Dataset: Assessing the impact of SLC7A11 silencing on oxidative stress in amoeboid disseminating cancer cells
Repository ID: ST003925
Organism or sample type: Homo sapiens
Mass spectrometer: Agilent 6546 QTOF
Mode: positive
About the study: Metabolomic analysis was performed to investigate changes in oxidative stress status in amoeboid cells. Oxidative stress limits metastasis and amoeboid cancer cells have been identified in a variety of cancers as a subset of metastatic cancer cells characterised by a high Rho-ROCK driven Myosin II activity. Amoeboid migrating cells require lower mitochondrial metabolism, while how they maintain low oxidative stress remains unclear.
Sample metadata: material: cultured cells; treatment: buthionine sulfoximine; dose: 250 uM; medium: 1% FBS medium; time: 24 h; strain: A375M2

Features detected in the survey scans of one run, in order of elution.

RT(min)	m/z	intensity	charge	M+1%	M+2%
12.05	1202.133	6.0e3	-	-	-
12.05	1120.054	5.4e3	3	236	-
12.05	1124.390	5.2e3	-	-	-
12.07	162.126	2.6e4	-	-	-
12.07	1121.727	1.3e4	-	-	-
12.07	1201.920	1.2e4	-	-	-
12.07	1201.850	1.1e4	-	-	-
12.07	1051.680	1.1e4	-	-	-
12.07	1120.190	1.1e4	-	-	-
12.07	1123.185	1.0e4	-	-	-
12.07	1200.349	1.0e4	-	-	-
12.07	1200.063	1.0e4	-	-	-
12.07	1050.427	9.9e3	-	-	-
12.07	1200.276	9.8e3	-	-	-
12.07	1200.420	9.7e3	-	-	-
12.07	1121.659	9.6e3	-	-	-
12.07	1292.446	9.5e3	-	-	-
12.07	1051.932	9.4e3	1	78	-
12.07	1051.742	9.3e3	-	-	-
12.07	1053.117	9.2e3	-	-	-
12.07	1120.124	8.7e3	3	123	-
12.07	1050.369	8.3e3	-	-	-
12.07	345.185	8.3e3	-	-	-
12.07	1199.993	8.3e3	2	109	-
12.07	1294.374	7.9e3	-	-	-
12.07	1123.118	7.6e3	-	-	-
12.07	1203.632	7.4e3	1	79	-
12.07	1292.378	7.3e3	-	-	-
12.07	1050.179	7.2e3	-	-	-
12.07	1203.409	7.0e3	-	-	-
12.07	1201.562	6.9e3	2	110	-
12.07	1050.496	6.7e3	-	-	-
12.07	1053.238	6.6e3	-	-	-
12.07	1052.061	5.2e3	-	-	-
12.09	244.155	1.7e4	-	-	-
12.09	1120.255	1.1e4	-	-	-
12.09	1050.250	1.1e4	-	-	-
12.09	1201.776	1.0e4	-	-	-
12.09	1201.636	9.2e3	-	-	-
12.09	1120.590	8.9e3	-	-	-
12.09	1120.388	8.8e3	-	-	-
12.09	1051.620	8.5e3	-	-	-
12.09	1200.134	8.5e3	2	80	-
12.09	1058.245	8.1e3	-	-	-
12.09	1128.932	7.5e3	-	-	-
12.09	1203.272	7.3e3	-	-	-
12.09	1292.830	7.0e3	-	-	-
12.09	1202.204	6.9e3	1	102	-
12.09	1203.557	6.7e3	-	-	-
12.09	1121.528	6.4e3	3	161	-
12.09	1295.677	6.0e3	-	-	-
12.09	1050.440	5.9e3	-	-	-
12.09	1203.351	5.8e3	-	-	-
12.09	921.999	5.4e3	-	-	-
12.09	1305.979	5.0e3	-	-	-
12.10	1120.327	1.0e4	-	-	-
12.10	1122.058	9.2e3	-	-	-
12.10	1209.211	8.3e3	-	-	-
12.10	1130.127	8.1e3	-	-	-
12.10	269.134	7.9e3	-	-	-
12.10	1209.347	7.3e3	-	-	-
12.10	1123.324	7.1e3	-	-	-
12.10	1121.513	7.0e3	-	-	-
12.10	1130.062	6.6e3	-	-	-
12.10	1302.226	6.6e3	-	-	-
12.10	1120.475	6.1e3	-	-	-
12.10	1210.774	5.7e3	-	-	-
12.10	1063.619	5.4e3	-	-	-
12.10	1294.057	5.3e3	-	-	-
12.12	255.205	9.6e3	-	-	-
12.12	1128.730	8.7e3	-	-	-
12.12	1128.527	8.1e3	-	-	-
12.12	1209.421	7.8e3	1	57	-
12.12	1128.596	7.6e3	-	-	-
12.12	1058.304	6.8e3	-	-	-
12.12	1059.619	6.8e3	-	-	-
12.12	1204.913	6.6e3	-	-	-
12.12	1209.136	6.4e3	-	-	-
12.12	1058.367	6.2e3	-	-	-
12.12	1059.683	6.0e3	-	-	-
12.12	1212.558	6.0e3	-	-	-
12.12	1130.394	5.7e3	1	98	-
12.14	1210.790	6.9e3	-	-	-
12.14	1130.263	6.7e3	-	-	-
12.14	1209.361	6.7e3	-	-	-
12.15	195.111	1.1e4	-	-	-
12.15	285.128	5.1e3	-	-	-
12.15	396.892	5.0e3	-	-	-
12.17	527.021	7.6e3	-	-	-
12.17	107.048	7.3e3	-	-	-
12.17	681.004	6.1e3	-	-	-
12.17	1302.612	5.4e3	-	-	-
12.19	130.064	2.8e4	-	-	-
12.19	104.048	2.4e4	-	-	-
12.19	146.095	2.1e4	-	-	-
12.19	574.281	1.8e4	-	-	-
12.19	117.056	1.7e4	-	-	-
12.19	505.040	1.6e4	-	-	-
12.19	372.150	1.3e4	-	-	-
12.19	129.069	1.1e4	-	-	-
12.19	263.137	1.1e4	-	-	-
12.19	172.074	1.0e4	-	-	-
12.19	329.082	9.3e3	-	-	-
12.19	131.048	7.7e3	-	-	-
12.19	105.044	7.1e3	-	-	-
12.19	203.116	6.0e3	-	-	-
12.19	603.237	5.8e3	-	-	-
12.19	102.045	5.5e3	-	-	-
12.30	257.134	5.2e3	-	-	-
12.32	331.206	2.7e4	-	-	-
12.32	433.238	6.8e3	-	-	-
12.44	916.459	6.7e3	-	-	-
12.44	1012.568	6.6e3	-	-	-
12.44	992.655	6.0e3	-	-	-
12.44	992.671	5.8e3	-	-	-
12.44	992.822	5.4e3	-	-	-
12.45	992.831	7.5e3	-	-	-
12.45	916.387	6.2e3	-	-	-
12.45	343.169	6.2e3	-	-	-
12.45	992.906	5.3e3	-	-	-
12.45	916.303	5.1e3	-	-	-
12.47	1003.079	8.6e3	-	-	-
12.47	1115.903	5.5e3	-	-	-
12.49	1003.250	1.0e4	-	-	-
12.49	916.451	6.1e3	-	-	-
12.49	922.002	5.7e3	-	-	-
12.49	1094.539	5.6e3	-	-	-
12.49	927.760	5.6e3	-	-	-
12.49	1094.262	5.5e3	-	-	-
12.50	1003.162	8.4e3	-	-	-
12.50	637.379	7.4e3	-	-	-
12.50	925.843	6.5e3	-	-	-
12.50	1094.359	5.7e3	-	-	-
12.50	944.305	5.7e3	-	-	-
12.52	482.268	1.4e4	-	-	-
12.52	460.286	1.4e4	-	-	-
12.52	926.074	8.4e3	-	-	-
12.52	1094.274	7.3e3	-	-	-
12.52	926.160	6.9e3	-	-	-
12.52	1002.997	6.6e3	-	-	-
12.52	1004.993	5.9e3	-	-	-
12.52	196.916	5.6e3	-	-	-
12.52	992.573	5.4e3	-	-	-
12.52	1082.995	5.3e3	-	-	-
12.52	1003.325	5.2e3	-	-	-
12.52	440.859	5.1e3	-	-	-
12.54	1105.727	6.2e3	-	-	-
12.54	1002.916	6.0e3	2	100	-
12.54	1094.449	5.7e3	-	-	-
12.54	1023.074	5.6e3	-	-	-
12.55	294.182	2.8e4	-	-	-
12.55	176.142	2.1e4	-	-	-
12.55	1013.584	8.0e3	-	-	-
12.55	1013.493	6.5e3	-	-	-
12.55	925.994	6.4e3	-	-	-
12.55	944.531	6.2e3	-	-	-
12.55	1013.751	6.0e3	-	-	-
12.55	935.617	5.4e3	-	-	-
12.57	372.149	2.4e4	-	-	-
12.57	322.177	1.5e4	-	-	-
12.57	350.168	8.0e3	-	-	-
12.57	566.840	5.7e3	-	-	-
12.57	802.728	5.6e3	-	-	-
12.57	876.930	5.1e3	-	-	-
12.59	935.690	7.0e3	-	-	-
12.59	935.769	5.3e3	-	-	-
12.59	1140.475	5.2e3	-	-	-
12.60	443.186	2.5e4	1	36	-
12.60	387.195	9.3e3	-	-	-
12.60	1024.749	8.5e3	-	-	-
12.60	610.802	6.2e3	-	-	-
12.60	1013.664	5.9e3	-	-	-
12.62	243.277	2.1e4	-	-	-
12.62	1300.038	1.1e4	-	-	-
12.62	1299.668	1.0e4	2	97	-
12.62	1040.232	9.0e3	-	-	-
12.62	931.759	9.0e3	-	-	-
12.62	1155.819	7.8e3	-	-	-
12.62	1302.413	6.8e3	-	-	-
12.62	1300.152	6.6e3	-	-	-
12.62	1026.740	6.6e3	-	-	-
12.62	1143.266	6.3e3	-	-	-
12.62	1026.730	6.2e3	-	-	-
12.62	1160.028	5.5e3	3	115	-
12.62	1485.900	5.5e3	-	-	-
12.62	1485.752	5.3e3	-	-	-
12.64	1022.638	2.5e4	-	-	-
12.64	1135.815	2.3e4	3	104	-
12.64	1022.537	2.2e4	-	-	-
12.64	1024.734	1.4e4	-	-	-
12.64	929.579	1.4e4	-	-	-
12.64	1138.371	1.3e4	-	-	-
12.64	1155.366	1.2e4	-	-	-
12.64	1460.476	1.2e4	-	-	-
12.64	1299.911	1.1e4	-	-	-
12.64	929.944	1.0e4	-	-	-
12.64	931.486	1.0e4	-	-	-
12.64	1280.540	9.5e3	2	78	-
12.64	1040.126	8.4e3	-	-	-
12.64	1039.928	8.4e3	-	-	-
12.64	1042.327	8.4e3	-	-	-
12.64	1485.318	8.2e3	-	-	-
12.64	1022.662	7.9e3	-	-	-
12.64	1022.946	7.8e3	-	-	-
12.64	1023.037	7.8e3	-	-	-
12.64	1280.781	7.6e3	-	-	-
12.64	1039.832	7.2e3	-	-	-
12.64	1040.030	6.9e3	-	-	-
12.64	1138.819	6.8e3	-	-	-
12.64	1283.273	6.7e3	-	-	-
12.64	1026.431	6.7e3	2	120	-
12.64	1140.255	6.6e3	1	81	-
12.64	929.312	6.6e3	-	-	-
12.64	1283.291	6.2e3	-	-	-
12.64	1141.040	5.8e3	-	-	-
12.64	1283.158	5.6e3	-	-	-
12.65	1022.437	2.3e4	-	-	-
12.65	929.672	2.2e4	-	-	-
12.65	1460.189	1.3e4	-	-	-
12.65	1278.417	1.3e4	-	-	-
12.65	1299.791	1.3e4	-	-	-
12.65	1024.633	1.2e4	2	74	-
12.65	1138.703	1.1e4	-	-	-
12.65	1299.540	9.1e3	2	84	-
12.65	1138.578	8.7e3	-	-	-
12.65	1460.629	8.0e3	-	-	-
12.65	931.573	7.8e3	-	-	-
12.65	1485.473	7.7e3	-	-	-
12.65	1138.609	7.5e3	-	-	-
12.65	1283.416	7.0e3	-	-	-
12.65	1485.610	7.0e3	-	-	-
12.65	1140.699	6.8e3	3	128	-
12.65	1280.911	6.7e3	-	-	-
12.65	1280.524	6.5e3	-	-	-
12.65	1304.780	6.5e3	-	-	-
12.65	1027.037	6.4e3	-	-	-
12.65	1300.283	6.3e3	-	-	-
12.65	1157.800	6.3e3	3	106	-
12.65	852.197	6.3e3	-	-	-
12.65	933.675	5.8e3	-	-	-
12.65	1028.527	5.4e3	-	-	-
12.65	945.665	5.2e3	-	-	-
12.67	1277.667	2.5e4	2	84	-
12.67	1277.793	2.5e4	-	-	-
12.67	1277.918	2.4e4	-	-	-
12.67	1022.336	2.3e4	-	-	-
12.67	1135.703	1.9e4	3	176	-
12.67	1277.542	1.6e4	2	150	-
12.67	1022.235	1.4e4	2	139	-
12.67	929.489	1.2e4	-	-	-
12.67	1024.532	1.1e4	2	71	-
12.67	1135.593	1.1e4	3	255	-
12.67	1155.478	1.0e4	-	-	-
12.67	1280.659	9.6e3	-	-	-
12.67	930.038	9.2e3	-	-	-
12.67	1302.668	9.2e3	-	-	-
12.67	1024.928	9.0e3	-	-	-
12.67	931.665	8.9e3	-	-	-
12.67	1299.655	8.8e3	2	113	-
12.67	1022.133	8.7e3	1	71	-
12.67	1155.806	8.4e3	-	-	-
12.67	1140.929	8.1e3	-	-	-
12.67	1155.255	8.0e3	3	120	-
12.67	1280.427	7.7e3	2	95	-
12.67	1140.822	7.6e3	-	-	-
12.67	1040.138	7.5e3	-	-	-
12.67	1042.233	7.0e3	-	-	-
12.67	1463.326	6.9e3	-	-	-
12.67	1143.361	6.8e3	-	-	-
12.67	1278.560	6.6e3	-	-	-
12.67	852.364	6.4e3	-	-	-
12.67	931.851	6.2e3	-	-	-
12.67	1138.145	6.2e3	3	179	-
12.67	1304.412	6.1e3	-	-	-
12.67	1278.396	5.7e3	-	-	-
12.67	1159.694	5.7e3	-	-	-
12.67	1315.546	5.6e3	-	-	-
12.67	1305.163	5.6e3	-	-	-
12.67	1140.798	5.4e3	-	-	-
12.67	1150.243	5.3e3	-	-	-
12.67	1160.807	5.2e3	-	-	-
12.67	945.848	5.2e3	-	-	-
12.69	929.850	1.6e4	-	-	-
12.69	1136.276	1.6e4	-	-	-
12.69	1278.292	1.5e4	-	-	-
12.69	929.762	1.3e4	-	-	-
12.69	1138.259	1.2e4	-	-	-
12.69	1150.156	1.1e4	-	-	-
12.69	1024.431	1.0e4	2	81	-
12.69	1460.617	9.4e3	-	-	-
12.69	1277.415	8.5e3	-	-	-
12.69	1300.300	8.1e3	-	-	-
12.69	1280.409	7.5e3	2	98	-
12.69	1157.914	7.5e3	-	-	-
12.69	1460.759	7.5e3	-	-	-
12.69	1282.535	7.4e3	1	72	-
12.69	1280.802	7.4e3	-	-	-
12.69	1459.908	7.3e3	1	85	-
12.69	1024.335	7.0e3	2	187	-
12.69	1152.260	6.9e3	-	-	-
12.69	1042.132	6.6e3	-	-	-
12.69	1140.137	6.3e3	-	-	-
12.69	1026.334	6.3e3	2	94	-
12.69	1043.730	6.2e3	-	-	-
12.69	1485.336	6.0e3	-	-	-
12.69	1025.238	6.0e3	1	101	-
12.69	425.381	5.8e3	-	-	-
12.69	1156.039	5.8e3	-	-	-
12.69	1138.922	5.5e3	-	-	-
12.69	657.361	5.3e3	-	-	-
12.69	1042.429	5.3e3	-	-	-
12.69	1485.175	5.3e3	-	-	-
12.69	1040.537	5.2e3	-	-	-
12.69	1463.612	5.2e3	-	-	-
12.69	1158.249	5.2e3	-	-	-
12.69	632.783	5.1e3	-	-	-
12.69	945.759	5.1e3	-	-	-
12.70	1136.374	1.7e4	-	-	-
12.70	929.398	1.2e4	-	-	-
12.70	1460.333	1.2e4	-	-	-
12.70	1460.041	1.1e4	-	-	-
12.70	1024.539	1.1e4	2	73	-
12.70	431.221	1.0e4	-	-	-
12.70	1022.932	8.8e3	-	-	-
12.70	1280.671	8.2e3	-	-	-
12.70	1460.064	7.8e3	-	-	-
12.70	1485.190	7.5e3	-	-	-
12.70	1169.372	7.3e3	-	-	-
12.70	1149.950	6.9e3	-	-	-
12.70	1037.336	6.6e3	-	-	-
12.70	1140.811	6.6e3	-	-	-
12.70	1152.483	6.1e3	-	-	-
12.70	1159.921	6.1e3	-	-	-
12.70	1302.783	5.8e3	-	-	-
12.70	1136.708	5.7e3	-	-	-
12.70	1302.658	5.5e3	-	-	-
12.70	1300.416	5.4e3	-	-	-
12.70	1277.428	5.4e3	-	-	-
12.70	1157.702	5.2e3	3	131	-
12.72	1022.837	1.6e4	-	-	-
12.72	1136.482	1.4e4	-	-	-
12.72	1035.050	1.0e4	-	-	-
12.72	1150.045	1.0e4	-	-	-
12.72	1034.934	8.2e3	-	-	-
12.72	1140.591	8.1e3	-	-	-
12.72	852.282	8.0e3	-	-	-
12.72	1037.134	7.7e3	-	-	-
12.72	1478.048	7.6e3	-	-	-
12.72	940.950	7.1e3	-	-	-
12.72	941.221	6.9e3	-	-	-
12.72	1293.916	6.8e3	-	-	-
12.72	1040.433	6.3e3	-	-	-
12.72	1477.906	6.1e3	-	-	-
12.72	1169.583	5.5e3	-	-	-
12.72	1302.537	5.3e3	-	-	-
12.72	1171.813	5.2e3	-	-	-
12.72	1138.151	5.0e3	3	221	-
12.74	1293.550	1.3e4	-	-	-
12.74	1293.426	1.2e4	-	-	-
12.74	1293.303	1.0e4	2	120	-
12.74	1138.593	1.0e4	-	-	-
12.74	1152.488	7.5e3	-	-	-
12.74	1155.704	7.5e3	-	-	-
12.74	1040.330	7.2e3	-	-	-
12.74	1152.368	7.2e3	-	-	-
12.74	1296.426	5.4e3	-	-	-
12.74	1478.468	5.3e3	-	-	-
12.74	1143.249	5.1e3	-	-	-
12.74	1478.487	5.1e3	-	-	-
12.74	1149.490	5.0e3	3	287	-
12.75	1035.038	1.2e4	-	-	-
12.75	1149.599	1.1e4	3	113	-
12.75	1034.841	8.9e3	2	75	-
12.75	929.583	8.7e3	-	-	-
12.75	1293.293	8.1e3	2	151	-
12.75	1280.793	7.9e3	-	-	-
12.75	1150.374	7.9e3	-	-	-
12.75	1159.587	6.8e3	-	-	-
12.75	1136.163	6.6e3	-	-	-
12.75	1052.737	6.5e3	-	-	-
12.75	1034.736	6.4e3	2	145	-
12.75	1278.670	5.7e3	-	-	-
12.75	1315.413	5.4e3	-	-	-
12.75	1169.260	5.4e3	-	-	-
12.75	1460.775	5.4e3	-	-	-
12.75	1052.641	5.3e3	-	-	-
12.75	1299.801	5.2e3	-	-	-
12.75	1478.326	5.0e3	-	-	-
12.77	1150.263	8.5e3	-	-	-
12.77	1169.482	7.2e3	-	-	-
12.77	1478.198	7.1e3	-	-	-
12.77	1154.806	7.1e3	-	-	-
12.77	1315.670	6.8e3	-	-	-
12.77	1037.032	6.4e3	-	-	-
12.77	941.130	6.3e3	-	-	-
12.77	940.761	6.3e3	-	-	-
12.77	1293.559	6.1e3	2	85	-
12.77	1037.434	6.1e3	-	-	-
12.77	1169.600	5.5e3	-	-	-
12.77	1298.168	5.4e3	-	-	-
